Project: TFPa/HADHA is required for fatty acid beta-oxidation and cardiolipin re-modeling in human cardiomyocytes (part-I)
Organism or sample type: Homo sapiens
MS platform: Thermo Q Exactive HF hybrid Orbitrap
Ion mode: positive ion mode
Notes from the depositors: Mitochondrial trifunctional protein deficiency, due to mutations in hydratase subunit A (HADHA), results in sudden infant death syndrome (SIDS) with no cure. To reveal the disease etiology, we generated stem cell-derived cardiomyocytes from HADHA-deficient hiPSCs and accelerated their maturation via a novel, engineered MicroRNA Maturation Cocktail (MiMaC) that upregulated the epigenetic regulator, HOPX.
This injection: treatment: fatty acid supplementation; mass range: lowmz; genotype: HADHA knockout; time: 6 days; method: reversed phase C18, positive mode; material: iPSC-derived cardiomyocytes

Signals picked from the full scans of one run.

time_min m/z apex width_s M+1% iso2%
0.34 149.0233 2.7e6 13 - -
0.38 203.0525 4.1e6 1 - -
0.40 162.1123 1.6e7 2 7 -
0.40 204.1230 5.8e6 2 9 -
0.40 317.1148 4.7e6 3 18 6
0.41 192.1594 8.4e6 2 10 -
0.41 246.1699 4.3e6 2 12 -
0.41 132.1018 3.3e6 2 7 -
0.41 170.0811 2.6e7 2 9 -
0.41 123.0553 7.8e6 2 7 -
0.45 172.1331 7.3e6 2 10 -
0.49 207.1590 9.0e6 2 11 -
0.49 244.1906 6.0e6 2 15 -
0.49 226.1800 5.4e6 2 14 -
0.55 187.1262 1.2e7 2 9 4
0.56 324.2167 3.1e6 11 19 -
0.57 296.2583 3.0e6 4 21 2
0.59 294.2425 3.5e6 5 18 2
0.59 312.2530 2.9e6 4 19 -
0.62 163.1327 2.6e6 25 - -
0.63 393.2856 2.0e9 2 24 3
0.63 376.2588 5.2e8 2 22 3
0.63 421.3166 1.6e8 2 24 3
0.63 463.3635 1.6e8 2 29 4
0.63 768.5371 8.1e7 2 48 14
0.63 477.3792 6.2e7 2 30 4
0.63 751.5107 2.6e7 2 53 13
0.63 449.3478 8.9e6 2 29 -
0.63 291.1933 4.5e6 2 16 -
0.63 491.3944 4.3e6 2 31 -
0.63 398.2404 3.0e6 2 - -
0.67 344.2794 4.9e6 2 21 -
0.68 388.3055 1.9e7 2 25 3
0.69 338.2663 2.7e6 4 - -
0.70 341.2797 3.2e7 2 21 3
0.73 316.2844 4.6e6 2 22 -
0.73 361.3422 2.9e6 4 21 -
0.73 438.3210 6.4e6 2 26 -
0.73 394.2951 2.9e6 1 24 -
0.74 414.3210 4.6e7 2 26 3
0.74 370.2949 4.3e7 2 22 3
0.74 278.2477 2.9e7 2 19 2
0.74 440.3368 1.8e7 2 28 4
0.74 341.3161 8.9e6 2 21 -
0.74 318.2402 5.2e6 2 19 -
0.74 294.2426 4.6e6 2 18 -
0.74 357.3109 3.1e6 2 19 -
0.75 392.2542 4.8e6 2 21 -
0.75 149.0233 3.0e6 19 - -
0.84 149.0233 2.9e6 6 - -
0.85 396.3106 3.4e6 4 22 4
0.87 440.3367 3.5e7 4 28 5
0.95 149.0233 2.9e6 6 - -
0.95 286.2738 9.9e6 4 19 2
0.95 268.2633 3.4e6 4 18 -
0.95 186.1487 3.0e6 4 11 -
0.96 372.3105 4.4e7 3 23 3
0.97 280.2633 4.3e7 4 19 2
0.97 343.3317 1.9e7 4 24 2
0.97 320.2558 1.0e7 4 19 2
0.98 416.3367 1.7e8 3 26 4
0.98 396.3106 6.9e6 5 25 3
0.99 267.1854 1.3e7 3 16 -
0.99 359.3265 1.0e7 7 24 3
0.99 149.0233 2.8e6 4 - -
1.00 466.3525 3.8e6 3 31 5
1.00 336.2507 3.6e6 7 21 2
1.02 414.3212 9.0e6 3 27 -
1.03 341.3161 1.3e7 4 20 -
1.04 296.2582 2.7e7 4 19 2
1.04 318.2402 6.5e6 4 19 2
1.08 149.0233 3.3e6 3 - -
1.09 398.3262 6.3e7 3 26 4
1.09 422.3260 2.9e7 3 28 4
1.12 442.3522 3.2e8 3 28 4
1.12 296.2582 1.9e7 3 19 -
1.12 341.3160 7.9e6 3 21 2
1.12 269.2012 8.4e6 2 21 -
1.16 440.3370 2.7e7 3 27 -
1.18 300.2895 3.7e6 3 20 2
1.19 448.3417 5.4e6 3 30 5
1.19 298.2738 4.2e6 6 19 2
1.21 424.3418 1.3e8 3 27 4
1.21 296.2582 3.7e6 3 21 -
1.23 466.2926 8.4e6 3 23 4
1.24 468.3681 6.9e6 3 28 5
1.26 298.2739 1.4e7 5 20 2
1.26 343.3318 1.1e7 6 21 -
1.27 398.3263 7.8e7 3 26 4
1.27 448.3419 5.3e6 3 30 5
1.30 280.2634 9.9e6 5 19 2
1.30 320.2558 5.3e6 5 - -
1.32 468.3682 4.5e6 3 30 5
1.36 496.3395 1.6e7 3 26 4
1.40 450.3575 5.3e6 3 30 4
1.40 149.0233 3.7e6 18 - -
1.44 424.3418 2.3e8 2 27 4
1.45 400.3419 3.1e8 3 26 4
1.46 141.0003 2.7e6 25 - -
1.48 375.3214 1.2e7 2 21 3
1.48 170.1174 4.2e6 2 11 -
1.48 352.2456 3.3e6 2 20 -
1.48 172.1331 3.0e6 2 9 -
1.50 444.3680 1.2e8 3 28 4
1.50 522.3552 3.5e6 2 30 5
1.51 149.0233 4.4e6 4 - -
1.54 510.3553 2.9e6 3 30 6
1.54 284.3311 2.6e6 2 17 -
1.55 442.3527 5.8e6 3 28 -
1.57 149.0233 4.0e6 5 - -
1.57 450.3575 7.2e6 5 31 4
1.59 375.3213 5.7e6 3 21 4
1.60 172.1330 2.7e6 3 9 -
1.61 426.3576 4.7e8 3 29 4
1.64 163.1327 2.9e6 36 - -
1.65 470.3838 1.2e7 3 28 5
1.65 149.0233 4.3e6 5 - -
1.67 450.3576 6.3e6 4 32 6
1.68 510.3552 5.1e7 3 27 5
1.68 532.3372 4.0e6 2 30 5
1.70 174.1277 4.4e6 3 13 -
1.72 149.0233 3.9e6 2 - -
1.72 163.1328 3.0e6 13 - -
1.75 149.0233 4.2e6 5 - -
1.78 452.3733 1.1e7 3 31 5
1.85 426.3575 1.4e7 3 26 5
1.87 559.5197 1.1e7 2 42 8
1.88 280.2634 1.2e8 3 20 2
1.88 325.3212 1.4e7 4 21 3
1.88 302.2454 1.3e7 4 19 2
1.88 263.2369 6.5e6 3 18 2
1.90 163.1328 2.8e6 2 - -
1.92 163.1328 2.7e6 8 - -
1.94 426.3577 8.3e7 3 27 4
2.04 324.2169 4.0e6 49 - -
2.05 149.0233 6.0e6 4 - -
2.08 524.3711 5.3e6 3 27 6
2.09 452.3734 9.3e6 3 30 5
2.19 428.3733 1.1e8 3 28 4
2.22 163.1328 2.7e6 17 - -
2.24 149.0233 6.8e6 5 - -
2.25 256.2634 4.8e7 3 17 2
2.25 511.5197 7.1e6 3 36 6
2.32 454.3891 1.2e7 3 30 5
2.36 301.1410 3.9e6 33 - -
2.43 149.0233 8.5e6 8 - -
2.43 327.3367 5.1e6 5 22 -
2.45 563.5508 2.1e8 3 40 8
2.45 304.2609 3.6e7 4 19 2
2.45 265.2525 5.7e6 4 18 -
2.46 282.2790 5.7e8 4 20 2
2.47 299.3056 2.8e6 3 22 -
2.57 149.0233 6.4e6 5 - -
2.61 163.1328 2.8e6 32 - -
2.64 149.0233 6.9e6 4 - -
2.82 149.0233 1.1e7 11 - -
2.90 149.0234 9.8e6 5 - -
2.96 367.2817 3.3e7 3 22 3
2.96 149.0233 1.4e7 6 9 -
2.96 345.2999 2.8e6 2 24 -
2.99 324.2168 4.3e6 36 - -
3.00 456.4046 3.5e6 2 29 4
3.04 163.1328 2.9e6 13 - -
3.06 301.1409 7.3e6 7 18 -
3.08 149.0233 1.8e7 4 - -
3.09 567.5822 3.0e7 2 41 8
3.09 306.2766 5.3e6 2 20 -
3.09 284.2946 1.2e8 2 20 2
3.11 381.2997 1.7e7 2 27 3
3.13 416.3369 1.4e8 3 25 4
3.13 421.2921 9.3e7 4 26 4
3.13 149.0233 1.9e7 9 - -
3.13 339.2893 1.1e7 2 23 3
3.13 399.3103 5.5e6 3 25 -
3.13 444.3681 4.5e6 3 28 6
3.13 437.2662 3.2e6 4 24 6
3.13 819.5956 2.9e6 3 44 15
3.13 479.2509 2.6e6 4 31 37
3.17 310.3104 7.6e6 3 21 3
3.26 149.0233 1.5e7 2 - -
3.28 301.1410 8.4e6 10 18 2
3.29 149.0233 1.5e7 2 - -
3.29 413.2661 4.7e6 11 26 -
3.30 186.0581 7.6e6 51 - -
3.32 503.4569 3.5e6 2 38 -
3.34 902.3943 2.0e8 2 60 17
3.34 885.3679 1.7e8 2 58 18
3.34 902.8953 3.0e7 2 27 -
3.34 972.4722 1.8e7 3 68 22
3.34 986.4877 6.1e6 3 58 21
3.35 930.4253 5.6e6 4 57 19
3.36 907.3490 6.5e6 4 62 -
3.42 391.2840 1.9e8 2 26 4
3.42 413.2659 4.5e7 3 25 4
3.42 149.0233 3.8e7 4 8 1
3.42 478.3888 2.7e7 3 33 6
3.42 436.3416 2.5e7 3 25 4
3.42 803.5429 1.6e7 2 51 14
3.42 492.4043 1.0e7 3 32 6
3.42 435.3214 4.0e6 3 27 -
3.42 464.3730 3.0e6 3 33 3
3.42 429.2398 2.7e6 3 24 7
3.46 338.3416 3.9e6 3 21 -
3.50 301.1409 1.0e7 11 17 -
3.61 312.3260 5.4e6 2 21 2
3.62 149.0233 1.7e7 4 - -
3.64 338.3416 4.6e6 2 25 3
3.71 149.0233 1.5e7 5 - -
3.79 519.4884 3.0e6 3 36 7
3.89 149.0234 1.7e7 12 - -
3.89 337.2736 8.3e6 3 22 3
3.89 788.5436 6.3e6 3 48 11
3.89 793.4990 4.2e6 3 46 -
3.89 163.1328 3.1e6 53 - -
3.89 771.5169 2.6e6 3 44 11
3.93 141.0004 2.8e6 75 - -
4.04 149.0233 1.4e7 3 - -
4.06 675.5437 3.0e6 3 42 10
4.12 149.0233 2.2e7 5 9 -
4.12 186.0581 9.1e6 50 - -
4.12 280.1623 5.8e6 89 - -
4.12 324.2168 4.7e6 45 20 -
4.17 701.5591 5.3e6 4 44 10
4.17 678.5068 3.7e6 4 42 8
4.17 814.5590 3.6e6 3 53 15
4.19 869.3728 1.3e8 3 58 18
4.19 886.3990 6.3e7 3 60 18
4.19 956.4773 2.6e7 4 67 21
4.19 914.4302 1.3e7 4 57 20
4.19 891.3540 1.1e7 4 58 15
4.19 970.4929 1.1e7 4 64 24
4.19 913.4100 3.1e6 4 - -
4.20 474.4150 1.4e7 3 29 5
4.20 257.2109 4.6e6 3 11 -
4.20 439.3778 2.9e6 3 30 -
4.21 339.2892 1.8e7 3 21 3
4.21 790.5589 1.7e7 3 53 14
4.21 337.2734 1.5e7 3 22 3
4.21 479.3704 4.9e6 3 32 6
4.22 773.5322 7.9e6 3 45 10
4.23 149.0233 1.8e7 4 - -
4.23 429.3723 1.0e7 3 30 5
4.23 205.0859 5.6e6 89 - -
4.24 795.5142 5.7e6 3 47 -
4.26 149.0233 1.8e7 4 - -
4.28 704.5224 8.4e6 7 43 10
4.28 876.5595 5.4e6 3 49 13
4.28 599.5031 5.2e6 3 40 9
4.28 881.5148 2.7e6 4 48 15
4.29 754.5379 2.0e7 4 46 12
4.30 163.1328 3.1e6 38 - -
4.33 907.5301 3.0e6 4 56 16
4.34 902.5749 1.1e7 4 54 15
4.34 625.5187 1.0e7 3 45 9
4.34 689.5591 8.8e6 3 43 10
4.34 885.5484 3.9e6 4 59 17
4.36 730.5381 6.2e7 3 44 11
4.37 149.0233 1.9e7 4 - -
4.37 141.0003 2.6e6 12 7 -
4.41 149.0233 2.0e7 5 - -
4.41 301.1409 4.4e6 13 18 -
4.41 324.2168 4.1e6 23 - -
4.46 719.5699 4.0e6 4 43 10
4.48 780.5536 4.1e7 4 48 -
4.48 806.5693 3.6e7 4 51 14
4.48 802.5355 3.9e6 3 53 -
4.48 828.5513 3.6e6 4 49 -
4.50 149.0233 1.9e7 3 - -
4.51 756.5536 4.5e7 6 46 12
4.51 778.5357 4.1e6 7 50 -
4.51 832.5852 3.0e6 3 57 15
4.53 149.0233 1.7e7 3 - -
4.55 804.5512 9.2e6 3 44 -
4.56 782.5694 1.1e8 4 50 13
4.57 141.0003 2.9e6 25 - -
4.58 149.0233 1.7e7 5 - -
4.58 447.3832 2.7e6 3 29 5
4.60 339.2893 1.0e7 4 24 4
4.60 750.5639 9.2e6 3 42 11
4.60 792.5746 6.1e6 4 45 15
4.60 775.5478 3.7e6 3 40 9
4.62 703.5751 5.2e8 4 44 11
4.62 756.5533 6.7e7 4 47 11
4.62 730.5378 1.9e7 5 47 10
4.62 175.8904 5.2e6 4 - -
4.62 175.8953 3.6e6 4 - -
4.62 184.0733 3.3e6 4 - -
4.62 736.5840 3.0e6 4 44 10
4.62 832.5849 2.7e6 5 55 18
4.65 744.5537 4.7e6 4 43 13
4.65 725.5566 1.6e7 6 46 10
4.68 149.0233 1.6e7 3 - -
4.70 764.5585 5.0e6 4 49 -
4.71 806.5691 1.3e7 4 52 -
4.71 728.5199 1.2e7 4 41 -
4.71 740.5220 2.6e6 4 - -
4.73 149.0233 1.9e7 6 - -
4.73 324.2167 3.2e6 8 21 -
4.73 706.5382 2.8e8 4 42 10
4.73 176.6312 2.8e6 4 11 -
4.74 729.5903 7.7e7 3 46 11
4.74 776.5797 1.3e7 3 50 11
4.74 790.5739 7.1e6 5 46 -
4.74 577.5187 6.9e6 4 44 8
4.74 854.5748 4.3e6 4 44 15
4.74 661.5276 2.6e6 3 35 -
4.75 279.1590 3.1e7 89 - -
4.75 836.5433 1.1e7 3 71 27
4.75 859.5303 3.0e6 3 48 10
4.75 369.3513 2.5e7 2 29 4
4.75 722.5117 2.6e6 3 48 15
4.76 832.5849 7.3e6 4 - -
4.78 833.5885 4.1e6 4 - -
4.78 792.5879 3.7e6 4 44 -
4.78 754.5356 3.1e6 3 45 -
4.78 909.5466 3.0e6 3 56 20
4.79 732.5538 4.3e8 7 44 11
4.79 904.5904 7.2e7 4 55 15
4.79 627.5344 7.1e7 4 46 10
4.79 887.5640 2.8e7 4 51 16
4.79 766.5737 1.0e7 3 52 13
4.79 183.1350 4.3e6 7 11 -
4.79 858.5999 2.9e6 3 66 16
4.79 183.1402 2.8e6 7 - -
4.80 429.3724 3.2e6 4 28 -
4.83 782.5694 1.2e9 4 48 13
4.83 705.5904 2.0e7 4 44 11
4.83 195.6387 1.2e7 4 12 -
4.83 195.6446 7.5e6 4 13 -
4.83 195.8894 5.8e6 4 - -
4.83 762.5280 5.4e6 4 45 41
4.83 195.8952 3.4e6 4 - -
4.87 722.5117 1.8e7 3 51 14
4.87 804.5511 8.2e6 4 50 -
4.87 603.5341 5.2e6 3 42 -
4.87 880.5918 4.3e6 3 47 18
4.87 754.5368 2.9e6 2 34 -
4.88 149.0233 1.3e7 10 - -
4.88 813.5469 5.6e6 5 - -
4.90 808.5845 2.6e8 5 51 14
4.90 812.5429 1.1e7 4 - -
4.90 766.5584 6.7e6 4 36 -
4.90 202.1424 2.8e6 5 - -
4.90 577.5183 6.9e6 4 42 -
4.92 838.5589 1.3e7 4 54 16
4.92 748.5274 1.1e7 6 61 23
4.92 736.5850 5.0e6 4 43 9
4.92 184.0733 3.3e6 4 - -
4.92 790.5378 2.7e6 3 44 -
4.93 758.5694 1.7e9 4 47 13
4.93 189.6388 1.8e7 4 12 -
4.93 189.6443 1.1e7 4 12 -
4.93 189.8894 8.3e6 4 - -
4.93 189.8950 5.0e6 4 - -
4.95 780.5508 7.8e6 6 61 -
4.95 717.5902 7.6e6 4 46 12
4.98 788.5427 1.1e7 5 46 -
4.98 834.6004 1.1e7 8 57 18
5.01 784.5851 7.0e8 4 49 13
5.01 740.5224 4.2e7 4 47 11
5.01 196.1427 7.3e6 4 13 -
5.01 196.1484 4.8e6 4 13 -
5.01 196.3933 3.5e6 4 - -
5.03 720.5537 1.3e7 4 43 10
5.03 806.5663 1.1e7 4 48 -
5.03 906.6065 4.8e6 3 51 15
5.03 629.5501 4.7e6 3 38 12
5.05 692.5588 4.0e6 4 39 10
5.07 766.5387 7.0e7 5 49 13
5.07 149.0233 1.7e7 6 - -
5.09 766.5740 1.2e8 4 50 -
5.09 747.5726 7.9e6 4 - -
5.11 746.5696 1.8e7 4 - -
5.11 716.5225 1.6e7 4 43 10
5.11 748.5274 1.1e7 4 51 16
5.11 792.5534 6.5e6 4 48 14
5.11 716.5588 6.9e6 4 49 -
5.11 838.5592 2.9e6 5 56 -
5.13 430.3800 2.0e7 4 43 9
5.13 429.3725 9.8e6 4 - -
5.14 792.5898 8.4e7 4 52 -
5.14 814.5591 2.4e7 5 47 15
5.14 796.5836 4.5e6 4 51 17
5.14 149.0233 1.8e7 2 - -
5.14 186.0581 5.2e6 15 10 5
5.16 810.6004 1.1e8 3 52 15
5.16 742.5384 3.9e7 3 47 13
5.16 774.5432 7.8e6 3 48 16
5.16 391.2841 7.1e6 17 - -
5.16 818.6055 6.3e6 3 54 15
5.16 205.0859 5.3e6 21 17 -
5.16 280.1623 5.1e6 20 10 -
5.17 768.5899 1.5e8 4 49 13
5.17 742.5742 5.3e7 4 47 -
5.18 149.0233 1.7e7 5 - -
5.18 790.5723 3.8e6 4 44 -
5.19 130.1590 2.1e7 153 9 -
5.19 141.0003 3.0e6 21 6 4
5.21 629.5501 7.3e6 4 49 11
5.21 718.5743 7.1e6 9 47 11
